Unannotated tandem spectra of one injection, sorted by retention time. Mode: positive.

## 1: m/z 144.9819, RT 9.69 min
| m/z | rel. int. |
|---|---|
| 121.9654 | 100 |
| 144.9800 | 20 |
| 131.9605 | 15 |

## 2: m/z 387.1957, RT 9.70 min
| m/z | rel. int. |
|---|---|
| 387.1984 | 100 |
| 385.2564 | 70 |
| 341.1954 | 11 |
| 283.1686 | 9 |
| 287.1727 | 6 |
| 279.2437 | 5 |
| 195.0988 | 5 |
| 224.0826 | 5 |
| 304.2877 | 4 |
| 339.3448 | 4 |
| 169.2142 | 4 |
| 269.9359 | 4 |
| 368.1474 | 3 |
| 203.0427 | 3 |

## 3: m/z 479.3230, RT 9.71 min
| m/z | rel. int. |
|---|---|
| 98.9833 | 100 |
| 479.3224 | 77 |
| 267.1714 | 18 |
| 435.3584 | 13 |
| 436.3660 | 7 |
| 80.9719 | 7 |
| 116.9937 | 5 |
| 124.9362 | 5 |
| 268.1740 | 4 |
| 99.9843 | 4 |
| 89.0590 | 3 |
| 286.1837 | 3 |
| 459.2485 | 2 |
| 214.1328 | 2 |

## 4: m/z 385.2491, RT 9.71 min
| m/z | rel. int. |
|---|---|
| 338.3371 | 100 |
| 383.2711 | 98 |
| 341.1952 | 49 |
| 383.3050 | 31 |
| 339.3070 | 31 |
| 237.1542 | 28 |
| 114.0963 | 23 |
| 107.0861 | 20 |
| 383.4484 | 20 |
| 148.9323 | 19 |
| 321.2957 | 19 |
| 338.2168 | 17 |
| 243.2916 | 16 |
| 252.1664 | 16 |

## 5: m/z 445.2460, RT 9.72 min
| m/z | rel. int. |
|---|---|
| 445.2420 | 100 |
| 443.3298 | 41 |
| 443.2908 | 25 |
| 399.2376 | 10 |
| 80.9468 | 8 |
| 205.0805 | 6 |
| 107.9598 | 6 |
| 203.1614 | 6 |
| 286.9991 | 6 |
| 176.0327 | 5 |
| 383.0009 | 5 |
| 400.2359 | 4 |
| 443.5442 | 4 |
| 359.0206 | 4 |

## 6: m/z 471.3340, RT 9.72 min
| m/z | rel. int. |
|---|---|
| 471.3294 | 100 |
| 98.9828 | 9 |
| 107.9666 | 7 |
| 389.1862 | 7 |
| 373.2774 | 7 |
| 430.9558 | 7 |
| 464.7487 | 6 |
| 468.5133 | 6 |
| 469.2480 | 6 |
| 162.9080 | 6 |
| 251.0452 | 6 |
| 429.2641 | 6 |
| 80.9455 | 5 |
| 154.1743 | 5 |

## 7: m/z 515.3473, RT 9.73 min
| m/z | rel. int. |
|---|---|
| 515.3538 | 100 |
| 84.0428 | 57 |
| 98.9838 | 52 |
| 144.0763 | 12 |
| 512.4939 | 12 |
| 117.0891 | 9 |
| 513.3288 | 8 |
| 285.2906 | 7 |
| 344.2708 | 7 |
| 513.3883 | 6 |
| 162.1104 | 6 |
| 512.4208 | 6 |
| 256.2539 | 6 |
| 267.1674 | 6 |

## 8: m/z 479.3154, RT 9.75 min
| m/z | rel. int. |
|---|---|
| 98.9830 | 100 |
| 267.1707 | 21 |
| 116.9928 | 15 |
| 436.3663 | 9 |
| 435.3586 | 9 |
| 87.0436 | 5 |
| 168.0420 | 4 |
| 85.1044 | 4 |
| 312.1368 | 4 |
| 311.1371 | 3 |
| 215.0683 | 3 |
| 124.9389 | 3 |
| 143.1040 | 3 |
| 419.2797 | 3 |

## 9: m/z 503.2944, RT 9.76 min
| m/z | rel. int. |
|---|---|
| 501.3336 | 100 |
| 501.3815 | 75 |
| 399.2357 | 46 |
| 116.9963 | 44 |
| 268.1240 | 38 |
| 311.2928 | 34 |
| 398.4013 | 31 |
| 500.4638 | 31 |
| 357.2742 | 29 |
| 349.2868 | 27 |
| 485.7835 | 26 |
| 469.3165 | 25 |
| 487.2518 | 25 |
| 501.1560 | 22 |

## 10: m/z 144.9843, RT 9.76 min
| m/z | rel. int. |
|---|---|
| 121.9650 | 100 |
| 144.9812 | 32 |
| 131.9609 | 12 |
| 123.9606 | 3 |

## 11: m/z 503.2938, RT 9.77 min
| m/z | rel. int. |
|---|---|
| 501.3701 | 100 |
| 399.2362 | 95 |
| 501.2874 | 83 |
| 457.2702 | 71 |
| 441.2577 | 45 |
| 133.0860 | 40 |
| 411.2664 | 35 |
| 274.1937 | 32 |
| 501.1520 | 32 |
| 181.9497 | 28 |
| 291.1699 | 27 |
| 473.2705 | 27 |
| 426.1911 | 26 |
| 458.2726 | 24 |

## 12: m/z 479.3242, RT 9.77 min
| m/z | rel. int. |
|---|---|
| 98.9840 | 100 |
| 479.3208 | 67 |
| 267.1689 | 13 |
| 116.9956 | 11 |
| 435.3634 | 10 |
| 124.9347 | 6 |
| 311.1454 | 6 |
| 436.3660 | 5 |
| 477.3226 | 5 |
| 100.9860 | 4 |
| 247.0792 | 4 |
| 339.3031 | 4 |
| 311.1189 | 3 |
| 363.0020 | 3 |

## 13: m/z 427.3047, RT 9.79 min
| m/z | rel. int. |
|---|---|
| 425.3532 | 100 |
| 111.0688 | 91 |
| 90.9784 | 89 |
| 262.2634 | 70 |
| 363.1613 | 70 |
| 309.3241 | 65 |
| 190.9685 | 54 |
| 123.9626 | 52 |
| 266.2576 | 48 |
| 319.1772 | 48 |
| 354.3395 | 48 |
| 249.1479 | 46 |
| 117.9764 | 43 |
| 425.2071 | 41 |

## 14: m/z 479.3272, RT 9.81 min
| m/z | rel. int. |
|---|---|
| 98.9828 | 100 |
| 479.3210 | 81 |
| 267.1712 | 19 |
| 435.3604 | 13 |
| 311.1382 | 10 |
| 268.1763 | 6 |
| 116.9946 | 6 |
| 477.3621 | 5 |
| 124.9369 | 4 |
| 312.1346 | 4 |
| 436.3589 | 4 |
| 465.3840 | 3 |
| 261.1658 | 3 |
| 285.1766 | 3 |

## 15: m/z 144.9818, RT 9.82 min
| m/z | rel. int. |
|---|---|
| 121.9660 | 100 |
| 144.9800 | 21 |
| 131.9600 | 15 |
| 122.9726 | 5 |
| 122.9530 | 3 |

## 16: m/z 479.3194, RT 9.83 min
| m/z | rel. int. |
|---|---|
| 479.3251 | 100 |
| 98.9828 | 63 |
| 311.1361 | 15 |
| 435.3558 | 13 |
| 124.9359 | 12 |
| 436.3667 | 11 |
| 116.9943 | 9 |
| 267.1719 | 5 |
| 268.1798 | 4 |
| 477.3148 | 4 |
| 476.4686 | 4 |
| 421.1687 | 4 |
| 87.0438 | 3 |
| 310.3042 | 3 |

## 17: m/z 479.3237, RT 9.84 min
| m/z | rel. int. |
|---|---|
| 98.9833 | 100 |
| 479.3253 | 94 |
| 124.9376 | 16 |
| 116.9934 | 10 |
| 311.1414 | 9 |
| 435.3565 | 8 |
| 267.1721 | 8 |
| 85.1004 | 7 |
| 436.3629 | 4 |
| 268.1737 | 4 |
| 397.4511 | 4 |
| 465.2165 | 4 |
| 231.2131 | 3 |
| 312.3067 | 3 |

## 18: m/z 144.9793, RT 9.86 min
| m/z | rel. int. |
|---|---|
| 121.9658 | 100 |
| 131.9619 | 19 |
| 123.9639 | 3 |

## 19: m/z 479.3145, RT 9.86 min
| m/z | rel. int. |
|---|---|
| 98.9828 | 100 |
| 435.3595 | 32 |
| 311.1320 | 10 |
| 267.1695 | 10 |
| 436.3776 | 6 |
| 155.0695 | 6 |
| 477.3074 | 5 |
| 99.9894 | 5 |
| 117.9961 | 5 |
| 477.1445 | 5 |
| 477.4490 | 5 |
| 223.1550 | 4 |
| 453.4968 | 4 |
| 235.0437 | 4 |

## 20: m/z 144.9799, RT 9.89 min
| m/z | rel. int. |
|---|---|
| 121.9658 | 100 |
| 144.9816 | 33 |
| 131.9619 | 12 |
| 131.9908 | 3 |

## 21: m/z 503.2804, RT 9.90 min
| m/z | rel. int. |
|---|---|
| 503.2795 | 100 |
| 501.3471 | 22 |
| 501.3929 | 15 |
| 365.8107 | 7 |
| 264.2628 | 6 |
| 460.3264 | 6 |
| 259.2210 | 6 |
| 457.2757 | 5 |
| 459.3519 | 5 |
| 193.0281 | 5 |
| 367.2762 | 5 |
| 107.9655 | 5 |
| 485.3370 | 5 |
| 262.1820 | 5 |

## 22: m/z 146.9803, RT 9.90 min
| m/z | rel. int. |
|---|---|
| 123.9646 | 100 |
| 146.9776 | 23 |
| 133.9588 | 10 |
| 82.9379 | 4 |
| 144.9859 | 3 |

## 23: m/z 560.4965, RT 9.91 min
| m/z | rel. int. |
|---|---|
| 124.0842 | 100 |
| 264.2729 | 43 |
| 282.2945 | 32 |
| 558.4655 | 32 |
| 557.3906 | 30 |
| 382.2437 | 28 |
| 515.1599 | 28 |
| 125.0833 | 27 |
| 319.1280 | 25 |
| 337.2274 | 23 |
| 378.9568 | 23 |
| 235.1661 | 22 |
| 429.4101 | 22 |
| 496.0147 | 22 |

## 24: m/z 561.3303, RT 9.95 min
| m/z | rel. int. |
|---|---|
| 561.3267 | 100 |
| 559.3768 | 92 |
| 559.5178 | 22 |
| 515.3166 | 16 |
| 124.0863 | 16 |
| 310.3051 | 13 |
| 559.3110 | 10 |
| 354.2299 | 7 |
| 538.4126 | 7 |
| 546.5240 | 7 |
| 299.3083 | 6 |
| 457.2889 | 6 |
| 125.0873 | 6 |
| 535.3898 | 6 |

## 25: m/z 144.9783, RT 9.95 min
| m/z | rel. int. |
|---|---|
| 121.9652 | 100 |
| 131.9610 | 14 |
| 133.9618 | 4 |
| 122.9661 | 3 |
| 123.9665 | 2 |

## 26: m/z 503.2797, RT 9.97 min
| m/z | rel. int. |
|---|---|
| 503.2811 | 100 |
| 457.2787 | 22 |
| 501.3342 | 11 |
| 98.9894 | 6 |
| 181.1475 | 5 |
| 274.1092 | 5 |
| 170.0485 | 4 |
| 369.2162 | 4 |
| 110.0309 | 4 |
| 455.2560 | 3 |
| 501.4868 | 3 |
| 298.9810 | 3 |
| 458.2757 | 3 |
| 421.2046 | 3 |

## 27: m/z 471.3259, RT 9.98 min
| m/z | rel. int. |
|---|---|
| 471.3280 | 100 |
| 210.1181 | 9 |
| 468.5438 | 9 |
| 469.3033 | 9 |
| 93.0694 | 9 |
| 98.9846 | 8 |
| 468.1436 | 7 |
| 213.2174 | 5 |
| 311.1240 | 5 |
| 240.1520 | 5 |
| 451.2902 | 5 |
| 468.2707 | 5 |
| 353.1746 | 4 |
| 318.9877 | 4 |

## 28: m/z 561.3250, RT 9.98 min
| m/z | rel. int. |
|---|---|
| 561.3262 | 100 |
| 559.3793 | 88 |
| 559.5161 | 43 |
| 282.2776 | 19 |
| 310.3117 | 15 |
| 309.3285 | 10 |
| 546.5101 | 10 |
| 311.3298 | 8 |
| 259.0511 | 8 |
| 557.1618 | 8 |
| 547.5262 | 8 |
| 252.2724 | 7 |
| 292.2986 | 7 |
| 559.2880 | 7 |

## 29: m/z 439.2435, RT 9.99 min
| m/z | rel. int. |
|---|---|
| 98.9830 | 100 |
| 437.1878 | 12 |
| 100.9872 | 10 |
| 437.2381 | 9 |
| 116.9929 | 6 |
| 363.1207 | 3 |
| 121.0993 | 3 |
| 437.1073 | 3 |
| 269.0919 | 2 |
| 270.3210 | 2 |
| 423.3800 | 2 |
| 183.1077 | 2 |
| 317.0040 | 2 |
| 86.1046 | 2 |

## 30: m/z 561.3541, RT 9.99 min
| m/z | rel. int. |
|---|---|
| 559.3780 | 100 |
| 559.5234 | 31 |
| 515.3170 | 14 |
| 124.0906 | 11 |
| 264.2701 | 10 |
| 310.3029 | 9 |
| 457.2706 | 9 |
| 282.2840 | 7 |
| 558.3646 | 7 |
| 546.5262 | 7 |
| 559.3120 | 7 |
| 310.3309 | 6 |
| 154.0934 | 5 |
| 395.0097 | 5 |

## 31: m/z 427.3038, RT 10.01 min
| m/z | rel. int. |
|---|---|
| 427.3013 | 100 |
| 424.4466 | 14 |
| 90.9753 | 9 |
| 385.0383 | 6 |
| 402.6949 | 6 |
| 425.2281 | 5 |
| 409.1500 | 5 |
| 381.2917 | 5 |
| 215.0586 | 4 |
| 271.1463 | 4 |
| 309.2804 | 4 |
| 165.1605 | 3 |
| 315.1663 | 3 |
| 425.3203 | 3 |

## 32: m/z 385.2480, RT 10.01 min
| m/z | rel. int. |
|---|---|
| 383.2765 | 100 |
| 341.2057 | 19 |
| 339.3377 | 14 |
| 338.3351 | 9 |
| 218.9185 | 8 |
| 295.1784 | 8 |
| 342.1901 | 7 |

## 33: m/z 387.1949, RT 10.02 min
| m/z | rel. int. |
|---|---|
| 387.1997 | 100 |
| 385.2593 | 42 |
| 267.1850 | 5 |
| 339.3480 | 5 |
| 204.0508 | 4 |
| 236.0284 | 4 |
| 117.0736 | 4 |
| 331.1823 | 4 |
| 287.0571 | 3 |
| 187.1447 | 3 |
| 295.1844 | 3 |
| 319.0000 | 3 |
| 346.9646 | 3 |
| 284.2925 | 3 |

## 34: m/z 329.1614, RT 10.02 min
| m/z | rel. int. |
|---|---|
| 283.1759 | 100 |
| 162.9999 | 94 |
| 192.9036 | 82 |
| 327.2640 | 76 |
| 109.1023 | 71 |
| 90.9678 | 68 |
| 192.1131 | 62 |
| 158.9624 | 59 |
| 327.2186 | 56 |
| 286.9846 | 50 |
| 293.1777 | 47 |

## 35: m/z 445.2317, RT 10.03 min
| m/z | rel. int. |
|---|---|
| 443.3360 | 100 |
| 399.2402 | 51 |
| 443.1940 | 24 |
| 107.9630 | 23 |
| 341.1908 | 19 |
| 296.0518 | 16 |
| 443.2468 | 16 |
| 298.1666 | 14 |
| 167.0531 | 9 |
| 443.3977 | 9 |
| 299.1665 | 8 |
| 359.0256 | 8 |
| 140.0708 | 8 |
| 280.1829 | 8 |

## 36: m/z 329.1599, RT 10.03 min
| m/z | rel. int. |
|---|---|
| 329.1594 | 100 |
| 90.9764 | 18 |
| 158.9657 | 13 |
| 290.9649 | 12 |
| 283.1653 | 9 |
| 155.1054 | 9 |
| 262.9065 | 9 |
| 162.9981 | 8 |
| 327.1391 | 8 |
| 219.0380 | 7 |
| 134.1535 | 7 |
| 327.2052 | 7 |
| 252.8986 | 7 |
| 225.1089 | 6 |

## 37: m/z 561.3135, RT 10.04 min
| m/z | rel. int. |
|---|---|
| 559.3821 | 100 |
| 559.5169 | 37 |
| 124.0875 | 22 |
| 282.2810 | 10 |
| 457.2855 | 9 |
| 479.3263 | 9 |
| 412.7599 | 8 |
| 516.3296 | 8 |
| 310.3013 | 7 |
| 401.2285 | 6 |
| 202.1567 | 6 |
| 153.0764 | 6 |
| 327.3465 | 6 |
| 533.3212 | 6 |

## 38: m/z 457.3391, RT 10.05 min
| m/z | rel. int. |
|---|---|
| 457.3423 | 100 |
| 80.9459 | 5 |
| 359.0210 | 5 |
| 455.2936 | 5 |
| 287.0734 | 5 |
| 320.1177 | 4 |
| 345.1847 | 4 |
| 328.9259 | 4 |
| 289.1503 | 4 |
| 329.2344 | 4 |
| 164.0824 | 4 |
| 455.2346 | 3 |
| 124.9680 | 3 |
| 455.1975 | 3 |

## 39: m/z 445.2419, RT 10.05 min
| m/z | rel. int. |
|---|---|
| 445.2426 | 100 |
| 443.3315 | 41 |
| 399.2449 | 10 |
| 341.1901 | 7 |
| 110.0356 | 6 |
| 317.9402 | 4 |
| 107.9642 | 4 |
| 204.1834 | 4 |
| 284.2869 | 4 |
| 158.9621 | 4 |
| 368.2881 | 3 |

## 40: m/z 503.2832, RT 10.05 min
| m/z | rel. int. |
|---|---|
| 503.2796 | 100 |
| 501.3358 | 12 |
| 459.3448 | 11 |
| 457.2881 | 9 |
| 437.1902 | 8 |
| 427.7352 | 6 |
| 501.3781 | 6 |
| 399.2402 | 5 |
| 289.1087 | 5 |
| 405.2630 | 5 |
| 485.9989 | 5 |
| 165.1621 | 4 |
| 264.8512 | 4 |
| 457.1286 | 4 |

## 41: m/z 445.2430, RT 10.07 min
| m/z | rel. int. |
|---|---|
| 445.2435 | 100 |
| 443.3263 | 28 |
| 443.3005 | 17 |
| 399.2319 | 7 |
| 443.2548 | 7 |
| 249.1708 | 5 |
| 98.9790 | 4 |
| 175.1059 | 4 |
| 176.1320 | 4 |
| 304.2839 | 4 |
| 399.2675 | 4 |
| 243.9446 | 4 |
| 359.0167 | 4 |
| 377.2638 | 4 |

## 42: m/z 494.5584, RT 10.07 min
| m/z | rel. int. |
|---|---|
| 494.5634 | 100 |
| 98.9827 | 11 |
| 435.3695 | 4 |
| 87.0435 | 2 |
| 317.1722 | 2 |
| 489.7245 | 2 |
| 89.0583 | 2 |
| 375.1766 | 2 |
| 481.3004 | 2 |
| 118.0564 | 2 |
| 158.9610 | 2 |
| 216.9624 | 2 |
| 343.8076 | 2 |
| 286.1892 | 2 |

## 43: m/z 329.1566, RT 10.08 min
| m/z | rel. int. |
|---|---|
| 329.1579 | 100 |
| 162.9093 | 9 |
| 77.0051 | 7 |
| 284.1686 | 7 |
| 265.2487 | 6 |
| 283.1566 | 6 |
| 177.1631 | 6 |
| 158.9570 | 5 |
| 279.9037 | 5 |
| 227.9444 | 5 |
| 305.9959 | 5 |
| 81.0317 | 5 |
| 311.3153 | 5 |
| 213.9334 | 4 |

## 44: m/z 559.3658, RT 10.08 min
| m/z | rel. int. |
|---|---|
| 87.0427 | 100 |
| 557.4984 | 61 |
| 124.0860 | 54 |
| 515.3098 | 54 |
| 222.9761 | 42 |
| 557.3665 | 39 |
| 173.0493 | 36 |
| 556.3682 | 31 |
| 458.2808 | 30 |
| 557.0042 | 28 |
| 363.1782 | 26 |
| 186.1238 | 25 |
| 536.3824 | 25 |
| 128.1032 | 21 |

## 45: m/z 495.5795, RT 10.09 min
| m/z | rel. int. |
|---|---|
| 495.5730 | 100 |
| 98.9819 | 35 |
| 493.5495 | 13 |
| 493.2224 | 12 |
| 435.3657 | 12 |
| 457.3451 | 10 |
| 87.0441 | 8 |
| 435.1057 | 8 |
| 285.1846 | 6 |
| 436.3628 | 6 |
| 442.8709 | 5 |
| 242.2894 | 5 |
| 267.1151 | 5 |
| 270.3109 | 5 |

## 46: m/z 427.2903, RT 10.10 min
| m/z | rel. int. |
|---|---|
| 90.9782 | 100 |
| 284.2905 | 42 |
| 133.0846 | 39 |
| 425.2834 | 38 |
| 380.3031 | 36 |
| 225.1066 | 35 |
| 243.2982 | 35 |
| 222.9770 | 33 |
| 107.9685 | 32 |
| 425.2506 | 30 |
| 425.4933 | 29 |
| 425.1978 | 24 |

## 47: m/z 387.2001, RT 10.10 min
| m/z | rel. int. |
|---|---|
| 387.1991 | 100 |
| 385.2606 | 44 |
| 341.1900 | 7 |
| 135.1119 | 5 |
| 385.3829 | 5 |
| 155.0869 | 4 |
| 313.1639 | 4 |
| 203.0730 | 4 |
| 370.2202 | 4 |
| 340.9966 | 4 |
| 169.0810 | 3 |
| 232.8979 | 3 |
| 140.0674 | 3 |

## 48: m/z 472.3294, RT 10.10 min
| m/z | rel. int. |
|---|---|
| 472.3335 | 100 |
| 142.9379 | 25 |
| 277.2849 | 25 |
| 281.2454 | 24 |
| 469.5662 | 24 |
| 98.9842 | 21 |
| 431.0204 | 21 |
| 469.2525 | 21 |
| 470.2473 | 21 |
| 256.1590 | 20 |
| 384.1283 | 20 |
| 388.9762 | 19 |
| 432.9986 | 18 |
| 425.8518 | 17 |

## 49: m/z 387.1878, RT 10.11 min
| m/z | rel. int. |
|---|---|
| 385.2586 | 100 |
| 385.2993 | 51 |
| 383.2692 | 32 |
| 257.1087 | 29 |
| 271.1645 | 28 |
| 371.2253 | 25 |
| 301.1786 | 24 |
| 127.9846 | 23 |
| 385.1842 | 22 |
| 267.1844 | 19 |
| 295.1889 | 18 |
| 366.9893 | 18 |
| 283.1495 | 18 |
| 339.2160 | 18 |

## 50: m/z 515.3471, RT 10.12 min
| m/z | rel. int. |
|---|---|
| 515.3546 | 100 |
| 513.3643 | 10 |
| 469.3184 | 9 |
| 285.1819 | 9 |
| 84.0421 | 9 |
| 513.3376 | 8 |
| 283.1801 | 8 |
| 360.3101 | 5 |
| 513.5175 | 5 |
| 98.9858 | 5 |
| 181.9505 | 5 |
| 256.2581 | 5 |
| 513.4208 | 5 |
| 176.9577 | 4 |

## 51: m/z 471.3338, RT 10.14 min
| m/z | rel. int. |
|---|---|
| 471.3319 | 100 |
| 468.8445 | 9 |
| 469.2077 | 9 |
| 468.5404 | 7 |
| 422.9368 | 7 |
| 469.2923 | 6 |
| 269.1453 | 5 |
| 469.4345 | 5 |
| 145.1217 | 5 |
| 295.2246 | 5 |
| 286.9889 | 4 |
| 469.3338 | 4 |
| 409.2880 | 4 |
| 233.0174 | 3 |

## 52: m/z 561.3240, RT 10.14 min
| m/z | rel. int. |
|---|---|
| 561.3243 | 100 |
| 559.3794 | 48 |
| 559.5189 | 40 |
| 515.3207 | 17 |
| 310.3105 | 12 |
| 124.0846 | 9 |
| 516.3187 | 8 |
| 84.0434 | 7 |
| 125.0846 | 5 |
| 115.1115 | 5 |
| 457.2782 | 5 |
| 117.0669 | 4 |
| 274.1695 | 4 |
| 225.1110 | 4 |

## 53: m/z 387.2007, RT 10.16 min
| m/z | rel. int. |
|---|---|
| 387.1981 | 100 |
| 341.1881 | 17 |
| 385.2599 | 16 |
| 168.0763 | 7 |
| 385.1765 | 4 |
| 137.0579 | 3 |
| 169.0974 | 3 |
| 253.1088 | 3 |
| 99.0807 | 3 |

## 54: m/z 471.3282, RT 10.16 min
| m/z | rel. int. |
|---|---|
| 471.3328 | 100 |
| 468.5362 | 8 |
| 423.3288 | 7 |
| 343.9332 | 4 |
| 468.2631 | 4 |
| 468.4242 | 4 |
| 469.3454 | 4 |
| 400.2272 | 4 |
| 133.0998 | 3 |
| 153.0660 | 3 |
| 429.2249 | 3 |
| 425.9868 | 3 |
| 355.2710 | 3 |
| 363.3105 | 3 |

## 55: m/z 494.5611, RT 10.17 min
| m/z | rel. int. |
|---|---|
| 494.5667 | 100 |
| 98.9832 | 12 |
| 492.5495 | 3 |
| 155.0967 | 3 |
| 283.9993 | 3 |
| 457.3411 | 3 |
| 448.2209 | 2 |
| 433.2115 | 2 |
| 319.8082 | 2 |
| 450.9986 | 2 |
| 156.0614 | 2 |
| 187.0298 | 2 |
| 266.9655 | 2 |
| 341.8294 | 2 |

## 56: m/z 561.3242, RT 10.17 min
| m/z | rel. int. |
|---|---|
| 561.3290 | 100 |
| 559.3779 | 94 |
| 559.5174 | 41 |
| 457.2680 | 8 |
| 469.2870 | 8 |
| 327.3337 | 7 |
| 124.0825 | 7 |
| 282.2764 | 7 |
| 558.3629 | 6 |
| 241.1091 | 6 |
| 515.3406 | 6 |
| 479.3294 | 6 |
| 412.3781 | 5 |
| 515.3198 | 5 |

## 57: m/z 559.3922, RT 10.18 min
| m/z | rel. int. |
|---|---|
| 124.0835 | 100 |
| 557.3708 | 82 |
| 515.3276 | 52 |
| 516.3204 | 37 |
| 556.3793 | 36 |
| 203.1091 | 35 |
| 126.0701 | 30 |
| 204.9013 | 28 |
| 290.8340 | 27 |
| 324.8450 | 25 |
| 390.0831 | 25 |
| 87.0429 | 25 |
| 101.0947 | 24 |
| 557.2903 | 24 |

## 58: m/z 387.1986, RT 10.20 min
| m/z | rel. int. |
|---|---|
| 387.1994 | 100 |
| 385.2574 | 33 |
| 341.2015 | 7 |
| 191.0304 | 3 |
| 283.2691 | 3 |
| 161.0238 | 3 |
| 329.1895 | 3 |
| 283.1464 | 3 |
| 342.2212 | 3 |
| 355.0550 | 2 |
| 265.1635 | 2 |
| 345.0165 | 2 |
| 149.0685 | 2 |
| 339.3452 | 2 |

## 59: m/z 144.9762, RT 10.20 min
| m/z | rel. int. |
|---|---|
| 121.9654 | 100 |
| 131.9605 | 15 |
| 122.9661 | 4 |
| 123.9627 | 3 |

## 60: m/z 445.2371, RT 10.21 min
| m/z | rel. int. |
|---|---|
| 445.2410 | 100 |
| 443.3388 | 24 |
| 399.2310 | 14 |
| 443.2961 | 14 |
| 107.9661 | 6 |
| 398.2961 | 4 |
| 371.2525 | 4 |
| 310.9851 | 3 |
| 443.3758 | 3 |
| 443.4590 | 3 |
| 162.9087 | 2 |
| 291.1263 | 2 |
| 301.1816 | 2 |
| 359.0203 | 2 |

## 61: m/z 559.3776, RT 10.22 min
| m/z | rel. int. |
|---|---|
| 559.3816 | 100 |
| 87.0435 | 28 |
| 557.3568 | 13 |
| 124.0850 | 11 |
| 77.9678 | 10 |
| 233.1758 | 9 |
| 515.3456 | 8 |
| 250.2473 | 7 |
| 204.1350 | 6 |
| 403.2900 | 6 |
| 355.0665 | 6 |
| 445.2888 | 5 |
| 556.5494 | 5 |
| 275.1683 | 5 |

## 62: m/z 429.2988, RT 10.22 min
| m/z | rel. int. |
|---|---|
| 427.3054 | 100 |
| 427.3439 | 13 |
| 90.9751 | 7 |
| 395.9963 | 6 |
| 427.1966 | 6 |
| 360.7487 | 5 |
| 221.1838 | 5 |
| 354.0495 | 4 |
| 337.1814 | 4 |
| 427.2325 | 4 |
| 259.0008 | 3 |
| 268.9524 | 3 |
| 427.1564 | 3 |
| 266.2733 | 3 |

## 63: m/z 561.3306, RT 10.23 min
| m/z | rel. int. |
|---|---|
| 561.3248 | 100 |
| 559.3819 | 92 |
| 559.5095 | 26 |
| 124.0850 | 15 |
| 282.2839 | 12 |
| 559.3190 | 11 |
| 515.3285 | 10 |
| 558.5273 | 10 |
| 208.9137 | 8 |
| 479.3297 | 6 |
| 517.3273 | 6 |
| 457.2872 | 6 |
| 401.2242 | 6 |
| 216.9220 | 5 |

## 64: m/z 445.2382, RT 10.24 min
| m/z | rel. int. |
|---|---|
| 445.2408 | 100 |
| 443.3207 | 17 |
| 399.2338 | 16 |
| 283.1485 | 7 |
| 221.8829 | 6 |
| 341.1925 | 5 |
| 87.0522 | 4 |
| 221.1420 | 4 |
| 280.9763 | 4 |
| 309.2084 | 4 |

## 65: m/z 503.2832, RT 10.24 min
| m/z | rel. int. |
|---|---|
| 503.2835 | 100 |
| 501.3323 | 14 |
| 500.3549 | 9 |
| 501.3871 | 8 |
| 457.2862 | 6 |
| 449.1981 | 5 |
| 466.8920 | 5 |
| 95.0893 | 5 |
| 359.0285 | 5 |
| 445.0796 | 5 |
| 139.0711 | 4 |
| 457.2404 | 4 |
| 437.1931 | 4 |
| 447.2761 | 3 |

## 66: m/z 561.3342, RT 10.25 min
| m/z | rel. int. |
|---|---|
| 559.3802 | 100 |
| 559.5138 | 47 |
| 457.2726 | 10 |
| 310.3065 | 7 |
| 197.1118 | 6 |
| 516.3187 | 6 |
| 464.1217 | 6 |
| 282.2808 | 5 |
| 118.0854 | 5 |
| 437.4295 | 5 |
| 513.3383 | 5 |
| 515.3132 | 5 |
| 168.0731 | 4 |
| 480.3363 | 4 |

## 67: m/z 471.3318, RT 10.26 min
| m/z | rel. int. |
|---|---|
| 471.3295 | 100 |
| 468.3995 | 6 |
| 468.5499 | 5 |
| 91.0534 | 4 |
| 469.4169 | 4 |
| 456.1064 | 4 |
| 423.3400 | 4 |
| 227.2405 | 4 |
| 301.0026 | 3 |
| 115.0763 | 3 |
| 404.1102 | 3 |
| 220.9528 | 3 |
| 468.4639 | 3 |
| 428.0065 | 3 |

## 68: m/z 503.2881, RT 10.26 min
| m/z | rel. int. |
|---|---|
| 503.2837 | 100 |
| 457.2714 | 11 |
| 501.3096 | 6 |
| 501.3592 | 6 |
| 241.1058 | 4 |
| 399.2383 | 4 |
| 458.2917 | 3 |
| 336.9882 | 3 |
| 411.2568 | 3 |
| 286.8795 | 3 |
| 341.2281 | 3 |
| 501.0763 | 3 |
| 356.8347 | 3 |
| 337.1469 | 3 |

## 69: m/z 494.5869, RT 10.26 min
| m/z | rel. int. |
|---|---|
| 98.9844 | 100 |
| 492.5529 | 99 |
| 457.3463 | 73 |
| 435.3529 | 61 |
| 491.8655 | 50 |
| 182.2000 | 47 |
| 282.9777 | 42 |
| 90.9767 | 39 |
| 138.9027 | 39 |
| 413.0622 | 39 |
| 271.3247 | 36 |
| 155.0577 | 35 |
| 87.0457 | 34 |
| 251.1063 | 34 |

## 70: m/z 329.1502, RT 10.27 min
| m/z | rel. int. |
|---|---|
| 283.1568 | 100 |
| 208.1244 | 45 |
| 281.9078 | 43 |
| 207.1227 | 42 |
| 244.1140 | 39 |
| 109.0610 | 30 |
| 109.0276 | 29 |
| 270.3068 | 28 |
| 85.1039 | 25 |
| 205.1951 | 24 |
| 305.9582 | 24 |
| 262.9646 | 22 |
| 311.3203 | 22 |

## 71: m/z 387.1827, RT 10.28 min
| m/z | rel. int. |
|---|---|
| 385.2554 | 100 |
| 265.1781 | 22 |
| 82.9430 | 16 |
| 341.1924 | 16 |
| 312.2774 | 15 |
| 313.1913 | 12 |
| 283.2677 | 12 |
| 351.2644 | 11 |
| 255.0208 | 11 |
| 299.1500 | 11 |
| 128.1066 | 10 |
| 80.9451 | 10 |
| 198.9791 | 10 |
| 303.1472 | 10 |

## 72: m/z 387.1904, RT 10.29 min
| m/z | rel. int. |
|---|---|
| 385.2598 | 100 |
| 341.1970 | 35 |
| 339.3465 | 23 |
| 385.1896 | 21 |
| 163.1073 | 14 |
| 283.1334 | 14 |
| 338.3773 | 13 |
| 110.1023 | 12 |
| 204.9871 | 11 |
| 234.1917 | 11 |
| 216.9230 | 10 |
| 384.4577 | 10 |
| 180.1148 | 8 |

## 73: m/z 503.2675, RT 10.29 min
| m/z | rel. int. |
|---|---|
| 457.2774 | 100 |
| 501.3401 | 86 |
| 500.4134 | 30 |
| 463.0109 | 25 |
| 255.2219 | 23 |
| 501.2767 | 22 |
| 327.2347 | 20 |
| 318.9830 | 19 |
| 241.1049 | 18 |
| 390.9494 | 18 |
| 432.9952 | 18 |
| 455.9719 | 18 |
| 400.2355 | 16 |
| 168.0920 | 15 |

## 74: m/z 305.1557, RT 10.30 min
| m/z | rel. int. |
|---|---|
| 305.1565 | 100 |
| 303.1432 | 19 |
| 213.2449 | 10 |
| 303.1069 | 7 |
| 193.0719 | 6 |
| 206.8768 | 6 |
| 244.1701 | 5 |

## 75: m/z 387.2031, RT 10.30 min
| m/z | rel. int. |
|---|---|
| 387.2003 | 100 |
| 385.2619 | 42 |
| 341.1975 | 13 |
| 385.3309 | 8 |
| 295.1918 | 5 |
| 342.2064 | 5 |
| 362.8528 | 5 |
| 81.0708 | 4 |
| 384.9881 | 4 |
| 226.1158 | 3 |
| 339.3373 | 3 |
| 255.1228 | 3 |
| 369.3498 | 3 |
| 298.3118 | 3 |

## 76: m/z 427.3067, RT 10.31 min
| m/z | rel. int. |
|---|---|
| 427.3031 | 100 |
| 93.0898 | 8 |
| 90.9772 | 8 |
| 159.1119 | 8 |
| 171.0636 | 7 |
| 311.0552 | 7 |
| 344.2219 | 6 |
| 361.8366 | 6 |
| 385.0184 | 5 |
| 394.2546 | 5 |
| 425.3014 | 5 |
| 163.1075 | 5 |
| 408.3475 | 5 |
| 261.0635 | 4 |

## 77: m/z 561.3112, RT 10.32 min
| m/z | rel. int. |
|---|---|
| 559.3820 | 100 |
| 559.5132 | 37 |
| 457.2800 | 18 |
| 515.3134 | 15 |
| 310.2966 | 12 |
| 516.3197 | 11 |
| 454.0866 | 9 |
| 474.7669 | 7 |
| 558.9698 | 7 |
| 213.1125 | 7 |
| 282.2790 | 5 |
| 310.3300 | 5 |
| 473.2740 | 5 |
| 536.3507 | 5 |

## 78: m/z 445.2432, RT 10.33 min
| m/z | rel. int. |
|---|---|
| 443.3030 | 100 |
| 392.7161 | 33 |
| 443.2570 | 32 |
| 399.2581 | 23 |
| 401.2550 | 18 |
| 337.9875 | 17 |
| 342.1983 | 15 |
| 390.7105 | 15 |
| 401.7267 | 15 |
| 235.0895 | 14 |
| 323.0289 | 14 |
| 329.0532 | 14 |
| 352.6733 | 13 |
| 257.1721 | 13 |

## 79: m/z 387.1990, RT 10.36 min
| m/z | rel. int. |
|---|---|
| 387.1981 | 100 |
| 385.2557 | 33 |
| 385.2923 | 13 |
| 341.1905 | 12 |
| 283.1531 | 9 |
| 151.1525 | 7 |
| 362.9462 | 5 |
| 304.9794 | 4 |
| 318.9955 | 4 |
| 302.1618 | 4 |
| 328.2673 | 4 |
| 179.1072 | 3 |
| 220.8686 | 3 |
| 320.9529 | 3 |

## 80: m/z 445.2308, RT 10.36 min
| m/z | rel. int. |
|---|---|
| 443.3316 | 100 |
| 443.3002 | 88 |
| 401.7045 | 19 |
| 390.2071 | 17 |
| 350.8554 | 16 |
| 352.6834 | 15 |
| 353.6788 | 15 |
| 168.0350 | 14 |
| 151.1096 | 13 |
| 391.7063 | 13 |
| 133.9716 | 12 |
| 165.0905 | 12 |
| 399.2455 | 12 |
| 121.9534 | 12 |

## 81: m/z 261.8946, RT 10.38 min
| m/z | rel. int. |
|---|---|
| 115.9888 | 100 |
| 162.0996 | 92 |
| 202.8661 | 92 |
| 218.1474 | 88 |
| 230.8761 | 85 |

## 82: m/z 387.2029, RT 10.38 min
| m/z | rel. int. |
|---|---|
| 387.1999 | 100 |
| 385.2570 | 22 |
| 341.1957 | 12 |
| 295.1835 | 4 |
| 380.9163 | 4 |
| 385.1884 | 4 |
| 316.9893 | 4 |
| 181.1235 | 4 |
| 339.3521 | 4 |
| 342.1743 | 4 |
| 82.9439 | 3 |
| 177.0078 | 3 |
| 193.1695 | 3 |
| 100.9569 | 3 |

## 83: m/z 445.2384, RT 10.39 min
| m/z | rel. int. |
|---|---|
| 445.2403 | 100 |
| 443.3338 | 31 |
| 399.2367 | 19 |
| 443.2917 | 11 |
| 442.9753 | 7 |
| 226.2121 | 5 |
| 400.2376 | 5 |
| 107.9633 | 5 |
| 281.1374 | 4 |
| 341.2115 | 4 |
| 333.1443 | 4 |
| 212.1636 | 4 |
| 283.1409 | 4 |
| 390.2092 | 4 |

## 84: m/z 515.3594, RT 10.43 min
| m/z | rel. int. |
|---|---|
| 515.3532 | 100 |
| 98.9827 | 21 |
| 513.3275 | 6 |
| 469.3113 | 5 |
| 513.3848 | 5 |
| 221.7895 | 4 |
| 307.3110 | 3 |
| 175.0009 | 3 |
| 232.9669 | 3 |
| 474.9489 | 3 |
| 98.9618 | 3 |
| 121.9637 | 3 |
| 326.8029 | 3 |
| 373.1805 | 3 |

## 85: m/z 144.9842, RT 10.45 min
| m/z | rel. int. |
|---|---|
| 121.9650 | 100 |
| 144.9823 | 29 |
| 131.9613 | 16 |
| 121.9413 | 2 |
| 118.0626 | 2 |

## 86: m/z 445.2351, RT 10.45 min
| m/z | rel. int. |
|---|---|
| 445.2384 | 100 |
| 443.3348 | 24 |
| 443.2942 | 17 |
| 380.8241 | 7 |
| 400.2318 | 6 |
| 107.9648 | 6 |
| 81.0690 | 5 |
| 275.0535 | 5 |
| 341.2034 | 5 |
| 357.1876 | 4 |
| 239.1481 | 4 |
| 279.0956 | 4 |
| 443.3940 | 4 |
| 237.1484 | 4 |

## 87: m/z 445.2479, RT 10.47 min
| m/z | rel. int. |
|---|---|
| 445.2444 | 100 |
| 443.3387 | 53 |
| 443.3048 | 31 |
| 361.0173 | 12 |
| 399.2355 | 12 |
| 393.3222 | 11 |
| 359.0347 | 10 |
| 371.2480 | 8 |
| 442.3062 | 7 |
| 399.8003 | 7 |
| 377.1237 | 7 |
| 400.2410 | 5 |

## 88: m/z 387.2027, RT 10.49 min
| m/z | rel. int. |
|---|---|
| 387.1980 | 100 |
| 385.2545 | 44 |
| 385.2037 | 8 |
| 341.1969 | 7 |
| 239.1082 | 5 |
| 157.0851 | 3 |
| 379.9713 | 3 |
| 219.0140 | 3 |

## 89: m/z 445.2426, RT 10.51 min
| m/z | rel. int. |
|---|---|
| 445.2402 | 100 |
| 443.2979 | 27 |
| 443.3357 | 13 |
| 399.2327 | 11 |
| 258.1172 | 7 |
| 426.2821 | 6 |
| 353.1875 | 5 |
| 317.9460 | 4 |
| 376.9811 | 4 |
| 442.3158 | 4 |
| 236.0600 | 4 |
| 327.1791 | 4 |
| 229.2035 | 4 |
| 207.0046 | 4 |

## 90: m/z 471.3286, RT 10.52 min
| m/z | rel. int. |
|---|---|
| 471.3231 | 100 |
| 382.8048 | 9 |
| 450.0168 | 9 |
| 115.9680 | 8 |
| 404.3550 | 6 |
| 413.2360 | 5 |
| 80.9492 | 5 |
| 198.8801 | 5 |
| 256.2306 | 5 |
| 321.1313 | 5 |
| 424.3167 | 5 |
| 469.2126 | 5 |
| 469.3696 | 5 |
| 468.2237 | 5 |

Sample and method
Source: Homo sapiens
Instrument: maXis
Study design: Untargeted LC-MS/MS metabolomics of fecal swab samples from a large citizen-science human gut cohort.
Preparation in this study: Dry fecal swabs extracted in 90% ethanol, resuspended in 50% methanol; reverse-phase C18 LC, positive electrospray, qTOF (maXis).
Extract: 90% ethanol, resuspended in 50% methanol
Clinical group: healthy
Material: feces
Project: AmericanGut3K dataset
Tags: Fecal
